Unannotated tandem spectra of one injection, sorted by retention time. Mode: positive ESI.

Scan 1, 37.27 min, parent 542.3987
157.122 <304>;
159.138 <61>;
167.033 <38>;
175.133 <938>;
176.136 <56>;
199.169 <57>;
223.064 <41>;
227.179 <54>;
227.200 <1000>;
228.204 <229>;
233.174 <320>;
251.185 <40>;
264.065 <38>;
299.063 <96>;
301.059 <53>;
305.104 <43>;
313.274 <120>;
362.139 <129>;
367.268 <44>;
381.798 <42>;
482.821 <42>;
524.409 <59>

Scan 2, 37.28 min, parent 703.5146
149.023 <373>;
157.122 <451>;
159.138 <127>;
169.026 <181>;
175.133 <1000>;
176.137 <62>;
177.112 <113>;
213.052 <56>;
227.200 <165>;
233.175 <257>;
285.010 <210>;
286.010 <51>;
299.061 <295>;
313.273 <123>;
355.069 <276>;
356.069 <62>;
359.027 <171>;
363.941 <65>;
416.146 <63>;
429.232 <70>;
457.263 <119>;
701.477 <205>

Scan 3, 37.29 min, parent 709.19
149.023 <539>;
157.122 <522>;
159.138 <103>;
167.034 <70>;
175.133 <1000>;
176.136 <106>;
227.200 <117>;
233.174 <375>;
283.263 <293>;
285.010 <88>;
291.216 <76>;
299.061 <187>;
307.262 <77>;
309.227 <67>;
313.273 <121>;
320.256 <180>;
353.264 <63>;
354.209 <67>;
355.070 <124>;
359.029 <93>;
367.271 <67>;
592.436 <63>

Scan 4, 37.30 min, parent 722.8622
157.122 <414>;
159.138 <123>;
167.034 <237>;
171.138 <667>;
173.117 <41>;
175.133 <684>;
199.169 <144>;
227.201 <1000>;
228.204 <162>;
233.174 <274>;
264.064 <38>;
285.009 <43>;
299.060 <129>;
309.226 <56>;
309.279 <332>;
311.296 <38>;
355.071 <61>;
359.026 <50>;
393.296 <39>;
660.573 <59>;
704.604 <57>;
705.608 <62>

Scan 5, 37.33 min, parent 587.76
133.086 <49>;
149.023 <52>;
157.122 <494>;
159.137 <48>;
167.093 <186>;
173.072 <65>;
175.133 <1000>;
176.136 <59>;
179.064 <63>;
227.200 <167>;
228.202 <41>;
232.112 <42>;
233.174 <334>;
234.178 <41>;
256.264 <322>;
264.064 <55>;
285.949 <54>;
287.946 <51>;
299.060 <46>;
362.138 <138>;
411.363 <60>;
413.263 <51>

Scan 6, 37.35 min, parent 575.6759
159.138 <81>;
173.117 <36>;
175.133 <1000>;
176.136 <91>;
193.143 <29>;
215.164 <34>;
233.175 <385>;
234.178 <71>;
249.992 <222>;
251.185 <57>;
264.065 <26>;
268.003 <71>;
285.010 <26>;
291.216 <82>;
294.990 <54>;
299.061 <35>;
309.227 <56>;
313.272 <26>;
355.070 <42>;
362.138 <30>;
367.267 <47>;
559.437 <35>

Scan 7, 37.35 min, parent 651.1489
149.023 <155>;
157.122 <217>;
159.138 <41>;
171.138 <750>;
172.141 <56>;
175.133 <453>;
176.136 <47>;
199.169 <130>;
227.200 <937>;
228.204 <111>;
233.175 <193>;
283.263 <333>;
285.009 <61>;
299.061 <89>;
309.279 <1000>;
310.282 <177>;
313.273 <52>;
320.256 <76>;
325.273 <48>;
355.069 <56>;
359.028 <47>;
383.886 <45>

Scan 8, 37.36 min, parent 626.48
133.086 <40>;
149.023 <61>;
157.122 <56>;
175.133 <105>;
227.201 <177>;
233.174 <35>;
283.263 <1000>;
284.266 <208>;
285.009 <32>;
299.062 <39>;
355.070 <56>;
359.027 <23>

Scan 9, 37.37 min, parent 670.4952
149.023 <1000>;
157.122 <58>;
167.034 <119>;
175.133 <128>;
227.201 <161>;
233.175 <59>;
283.263 <99>;
284.267 <28>;
285.009 <34>;
299.062 <40>;
339.287 <26>;
355.070 <29>;
359.028 <49>;
360.028 <37>;
361.026 <37>;
429.233 <24>

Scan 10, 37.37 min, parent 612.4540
133.086 <130>;
135.117 <164>;
149.023 <206>;
149.132 <143>;
157.122 <239>;
175.133 <539>;
227.200 <1000>;
228.204 <164>;
233.175 <188>;
239.095 <188>;
247.242 <377>;
265.252 <282>;
282.279 <529>;
283.260 <342>;
284.266 <436>;
285.009 <529>;
286.010 <215>;
299.062 <367>;
313.273 <135>;
355.069 <438>;
356.071 <211>;
357.068 <165>

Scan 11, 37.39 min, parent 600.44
173.072 <121>;
174.072 <93>;
175.133 <1000>;
176.136 <92>;
202.093 <101>;
203.093 <85>;
227.200 <77>;
231.114 <70>;
233.175 <412>;
234.177 <70>;
251.185 <80>;
255.232 <82>;
264.066 <184>;
291.216 <59>;
299.062 <164>;
304.097 <114>;
362.139 <223>;
363.144 <91>;
413.264 <79>;
420.183 <79>;
537.268 <57>;
598.432 <77>

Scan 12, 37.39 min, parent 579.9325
175.133 <361>;
176.136 <34>;
193.966 <39>;
211.977 <48>;
227.201 <29>;
233.175 <186>;
249.992 <318>;
250.995 <56>;
255.232 <44>;
264.065 <34>;
266.959 <46>;
268.003 <87>;
276.980 <30>;
283.263 <1000>;
291.217 <35>;
294.989 <76>;
299.061 <44>;
362.141 <26>;
368.352 <53>;
495.834 <81>;
496.835 <42>;
578.419 <30>

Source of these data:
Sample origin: Theonella swinhoei
Mass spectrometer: Q Exactive
Sample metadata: material: whole sponge; strain: yellow chemotype
Project: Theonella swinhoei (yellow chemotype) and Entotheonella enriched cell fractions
